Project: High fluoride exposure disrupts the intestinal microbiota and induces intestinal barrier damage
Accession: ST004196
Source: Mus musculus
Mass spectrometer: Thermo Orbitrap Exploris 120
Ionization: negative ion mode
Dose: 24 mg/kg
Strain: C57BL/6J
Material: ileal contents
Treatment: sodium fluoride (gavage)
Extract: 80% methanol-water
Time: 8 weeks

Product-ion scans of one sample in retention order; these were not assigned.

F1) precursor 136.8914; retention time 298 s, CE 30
136.891 100 / 93.035 2 / 92.905 1

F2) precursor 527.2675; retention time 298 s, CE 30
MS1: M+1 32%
527.267 100 / 96.960 6 / 152.995 1 / 116.928 1 / 98.956 1

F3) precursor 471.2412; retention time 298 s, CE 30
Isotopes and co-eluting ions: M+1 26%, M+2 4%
471.240 100 / 96.960 1

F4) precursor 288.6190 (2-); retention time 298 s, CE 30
288.619 100 / 96.960 4 / 480.278 3 / 79.957 1 / 227.299 1 / 80.965 1 / 481.284 1 / 227.324 1 / 201.164 1

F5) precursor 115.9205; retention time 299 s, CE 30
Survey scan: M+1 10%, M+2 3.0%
115.920 100 / 99.926 5

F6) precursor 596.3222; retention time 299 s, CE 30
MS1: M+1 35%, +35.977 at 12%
596.321 100 / 467.319 12 / 188.035 3 / 578.313 3 / 311.296 3 / 516.285 2 / 536.369 1 / 116.928 1 / 206.046 1 / 514.284 1 / 152.996 1 / 281.247 1

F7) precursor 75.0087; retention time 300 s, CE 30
75.009 100 / 72.993 1

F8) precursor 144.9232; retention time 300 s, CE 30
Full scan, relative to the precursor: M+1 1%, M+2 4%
100.933 100

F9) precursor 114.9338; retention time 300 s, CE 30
114.934 100 / 99.926 2 / 97.931 2 / 41.999 1

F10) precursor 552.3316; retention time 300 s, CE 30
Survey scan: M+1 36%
552.332 100 / 164.071 11 / 152.996 3 / 404.280 2 / 465.296 1 / 507.193 1 / 116.928 1 / 147.045 1 / 386.271 1 / 461.189 1 / 78.959 1 / 96.960 1 / 516.147 1

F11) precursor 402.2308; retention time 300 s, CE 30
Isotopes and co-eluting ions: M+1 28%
402.231 100 / 358.321 17 / 322.207 4 / 364.172 3 / 79.957 2 / 120.897 2 / 304.237 2 / 105.909 1 / 80.965 1 / 366.171 1 / 210.157 1 / 63.962 1 / 320.233 1 / 322.251 1 / 96.960 1 / 323.257 1 / 137.900 1 / 121.905 1 / 211.169 1 / 164.072 1 / 209.154 1 / 176.939 1

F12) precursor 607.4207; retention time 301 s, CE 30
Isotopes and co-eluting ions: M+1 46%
200.858 100 / 116.929 38 / 201.859 22 / 561.507 20 / 493.208 19 / 152.996 16 / 304.264 15 / 100.934 14 / 171.006 10 / 560.498 10 / 560.597 9 / 78.959 9 / 561.124 9 / 283.987 7

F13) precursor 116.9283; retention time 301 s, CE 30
116.928 100 / 99.926 2 / 73.029 1

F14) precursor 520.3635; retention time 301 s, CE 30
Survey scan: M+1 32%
520.363 100 / 130.087 7

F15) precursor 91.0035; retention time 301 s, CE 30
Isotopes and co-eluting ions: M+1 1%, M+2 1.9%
44.998 100

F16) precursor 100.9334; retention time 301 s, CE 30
100.933 100 / 73.029 1

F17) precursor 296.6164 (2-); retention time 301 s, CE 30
296.616 100 / 96.960 3 / 496.273 3 / 497.283 1 / 134.894 1

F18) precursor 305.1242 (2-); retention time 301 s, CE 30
305.124 100 / 96.960 3 / 513.284 2 / 249.150 2 / 225.091 1 / 135.081 1 / 227.319 1 / 227.293 1 / 463.315 1 / 285.741 1 / 394.380 1 / 141.652 1 / 78.066 1

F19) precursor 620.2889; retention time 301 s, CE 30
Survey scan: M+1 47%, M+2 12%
620.288 100 / 584.266 33 / 602.278 28 / 100.933 14 / 540.277 7 / 558.288 5 / 116.929 4 / 68.922 4 / 212.986 4 / 212.002 3 / 585.268 3 / 603.276 2 / 518.348 2 / 574.283 2 / 490.226 2 / 512.208 2 / 474.360 2 / 566.257 2 / 472.220 1 / 66.921 1 / 522.273 1 / 457.207 1

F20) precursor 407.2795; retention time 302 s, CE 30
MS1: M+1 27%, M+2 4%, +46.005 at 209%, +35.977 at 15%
407.278 100 / 407.420 1 / 407.392 1 / 407.137 1 / 407.168 1

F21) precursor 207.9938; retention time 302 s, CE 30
79.957 100 / 168.015 87 / 207.993 26 / 200.986 22 / 121.029 19 / 127.870 11 / 125.874 9 / 80.965 6 / 166.061 6 / 163.846 5 / 101.941 5 / 139.998 4

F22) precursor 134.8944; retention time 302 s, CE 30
134.894 100 / 134.866 2 / 134.922 1

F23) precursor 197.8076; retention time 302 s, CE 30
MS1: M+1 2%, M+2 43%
197.808 100 / 162.839 64 / 160.842 26

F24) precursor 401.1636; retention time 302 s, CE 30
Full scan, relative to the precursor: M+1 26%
321.206 100 / 401.158 77 / 79.957 9 / 209.155 8 / 365.170 6 / 303.230 5 / 63.962 5 / 80.965 5 / 96.960 4 / 321.245 4 / 319.227 4 / 221.152 3 / 303.193 3 / 383.180 2 / 322.208 2 / 207.137 2

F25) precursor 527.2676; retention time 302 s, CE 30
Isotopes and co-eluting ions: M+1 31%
527.267 100 / 96.960 2 / 483.239 1 / 152.996 1

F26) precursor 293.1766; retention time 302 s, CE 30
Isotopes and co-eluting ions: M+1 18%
293.178 100 / 236.105 93 / 221.154 82 / 220.147 27 / 96.960 7 / 71.014 5 / 237.110 3 / 213.092 2

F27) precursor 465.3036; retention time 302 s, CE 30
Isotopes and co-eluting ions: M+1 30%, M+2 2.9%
465.303 100 / 96.960 7

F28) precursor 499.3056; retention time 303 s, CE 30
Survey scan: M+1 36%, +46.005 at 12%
499.304 100 / 437.310 2

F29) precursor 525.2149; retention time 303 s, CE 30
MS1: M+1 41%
152.996 100 / 437.266 30 / 116.928 22 / 438.270 17 / 78.959 14 / 96.960 9 / 153.999 5 / 171.006 5 / 140.012 2

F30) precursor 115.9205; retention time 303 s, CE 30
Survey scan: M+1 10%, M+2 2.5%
115.920 100 / 99.926 5
